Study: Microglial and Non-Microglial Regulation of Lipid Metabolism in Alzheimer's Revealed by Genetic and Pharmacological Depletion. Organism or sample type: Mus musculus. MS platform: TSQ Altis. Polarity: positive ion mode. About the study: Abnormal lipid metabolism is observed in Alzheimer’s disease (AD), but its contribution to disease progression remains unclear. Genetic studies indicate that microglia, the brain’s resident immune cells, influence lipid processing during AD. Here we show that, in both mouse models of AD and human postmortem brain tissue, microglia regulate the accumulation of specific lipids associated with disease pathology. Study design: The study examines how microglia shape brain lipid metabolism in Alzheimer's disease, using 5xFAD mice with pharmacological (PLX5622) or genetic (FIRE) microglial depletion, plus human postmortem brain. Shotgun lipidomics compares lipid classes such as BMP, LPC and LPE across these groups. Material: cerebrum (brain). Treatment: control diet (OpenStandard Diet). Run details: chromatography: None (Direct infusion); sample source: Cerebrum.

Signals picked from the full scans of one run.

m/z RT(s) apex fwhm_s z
970.0 390 4.7e4 9 -
870.3 390 7.3e4 8 -
729.2 390 7.1e4 14 -
709.2 390 7.1e4 4 -
861.8 390 6.7e4 18 -
663.2 390 6.5e4 15 -
618.9 390 6.2e4 14 -
875.2 390 6.1e4 8 -
654.4 390 5.9e4 18 -
666.6 390 5.8e4 22 -
624.3 390 5.7e4 13 -
936.5 390 5.6e4 21 -
972.1 390 3.9e4 5 -
947.5 391 6.2e4 10 -
844.1 391 5.9e4 3 -
891.1 391 5.8e4 9 -
607.9 391 5.7e4 5 -
678.8 391 5.2e4 11 -
886.9 391 4.6e4 10 -
958.3 391 4.3e4 7 -
927.1 391 4.2e4 6 -
996.1 391 3.9e4 20 -
832.2 392 1.0e5 4 -
760.0 392 8.8e4 6 -
601.5 392 8.0e4 25 -
607.2 392 7.4e4 5 -
931.5 392 6.8e4 38 -
656.3 392 6.1e4 10 -
938.0 392 5.4e4 14 -
933.9 392 4.7e4 4 -
964.2 392 4.7e4 10 -
992.3 392 3.3e4 6 -
728.0 393 8.3e4 7 -
912.6 393 7.2e4 17 -
604.8 393 7.1e4 7 1
642.8 393 6.4e4 22 -
858.8 393 6.1e4 16 -
608.9 393 5.9e4 11 -
983.2 393 5.8e4 10 1
859.8 393 5.8e4 6 -
910.2 393 5.4e4 16 -
951.2 393 5.2e4 14 -
997.7 393 5.2e4 22 -
655.2 393 5.1e4 16 -
966.0 393 4.2e4 14 1
701.0 394 8.1e4 5 -
690.2 394 7.7e4 7 -
913.5 394 7.3e4 18 -
636.8 394 6.9e4 20 -
711.9 394 6.9e4 18 -
620.0 394 6.7e4 14 -
703.5 394 5.4e4 8 -
949.3 394 4.7e4 8 -
977.9 394 4.3e4 26 -
706.5 394 8.7e4 9 -
699.9 394 8.6e4 14 -
833.3 394 8.4e4 14 -
878.1 394 6.4e4 5 -
657.9 394 6.4e4 7 -
641.9 394 5.7e4 8 -
972.9 394 5.5e4 7 -
995.5 394 5.4e4 6 -
889.7 394 4.4e4 6 -
968.8 394 2.9e4 6 -
986.8 395 1.2e5 3 -
645.4 395 7.1e4 22 -
684.5 395 6.8e4 14 -
829.8 395 5.5e4 5 -
667.5 395 5.4e4 9 -
993.6 395 5.1e4 11 -
654.1 395 4.7e4 8 -
625.9 395 4.6e4 8 -
974.6 395 4.4e4 10 -
821.1 396 8.1e4 7 -
704.9 396 8.0e4 18 -
851.2 396 7.9e4 8 1
631.8 396 6.7e4 13 -
867.8 396 6.3e4 11 -
660.7 396 6.0e4 5 -
862.3 396 5.8e4 10 -
944.1 396 5.1e4 16 -
614.0 396 4.0e4 7 -
687.7 397 1.1e5 21 -
602.0 397 8.7e4 4 -
708.9 397 8.1e4 6 -
869.3 397 6.5e4 10 -
970.4 397 6.2e4 14 -
954.6 397 6.0e4 25 -
614.8 397 5.2e4 5 -
926.1 397 4.9e4 5 -
897.1 397 4.6e4 7 -
980.8 397 4.5e4 4 -
972.0 397 1.9e4 5 -
888.7 398 8.2e4 26 -
645.9 398 7.8e4 6 -
676.6 398 7.2e4 21 -
891.4 398 5.8e4 22 -
931.9 398 5.7e4 6 -
904.8 398 5.5e4 16 -
855.1 398 5.5e4 15 -
